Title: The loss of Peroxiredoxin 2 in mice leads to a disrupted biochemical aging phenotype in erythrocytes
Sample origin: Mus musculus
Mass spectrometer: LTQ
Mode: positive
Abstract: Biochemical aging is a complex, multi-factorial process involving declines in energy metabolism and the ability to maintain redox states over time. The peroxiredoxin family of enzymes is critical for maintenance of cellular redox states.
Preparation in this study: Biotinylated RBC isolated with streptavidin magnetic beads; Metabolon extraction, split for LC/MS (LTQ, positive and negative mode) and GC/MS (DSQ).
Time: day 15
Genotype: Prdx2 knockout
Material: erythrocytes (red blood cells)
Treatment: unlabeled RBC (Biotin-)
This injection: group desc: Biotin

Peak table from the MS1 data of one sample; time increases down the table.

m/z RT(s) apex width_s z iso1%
235.0 78 1.7e4 3 - -
255.2 78 1.2e4 8 - -
556.1 78 6.7e4 2 1 27
227.1 78 9.7e3 20 - -
195.9 79 5.1e4 7 - -
259.0 79 1.7e4 3 - -
252.0 79 9.7e3 3 - -
248.1 79 2.6e4 2 - -
251.0 79 2.4e4 3 - -
424.1 79 2.2e4 2 - -
190.1 79 1.7e4 7 - -
274.1 79 1.4e4 3 - -
385.2 80 2.0e4 2 - -
233.2 80 1.8e4 7 - -
162.1 80 1.5e4 10 - -
262.1 80 2.8e4 2 - -
276.0 80 2.3e4 2 - -
292.0 80 4.8e4 2 - -
704.3 80 4.1e4 2 - -
333.5 80 3.9e4 2 - -
370.3 80 2.9e4 3 - -
365.9 80 2.8e4 2 1 25
666.0 80 1.9e4 3 1 63
340.0 80 1.6e4 2 - -
141.1 80 1.5e4 21 - -
246.1 80 1.5e4 10 - -
270.3 80 1.1e4 2 - -
355.1 81 3.7e4 2 - -
337.0 81 1.6e4 3 - -
387.8 81 1.5e4 2 - -
462.8 81 1.2e4 3 1 32
291.2 81 1.1e4 2 - -
640.5 81 1.1e4 3 - -
387.1 81 1.0e4 2 - -
338.3 81 9.9e3 2 - -
429.7 81 6.0e4 2 - -
921.8 81 5.4e4 2 - -
245.2 81 2.9e4 2 - -
397.1 81 1.7e4 2 1 20
400.8 81 1.7e4 2 - -
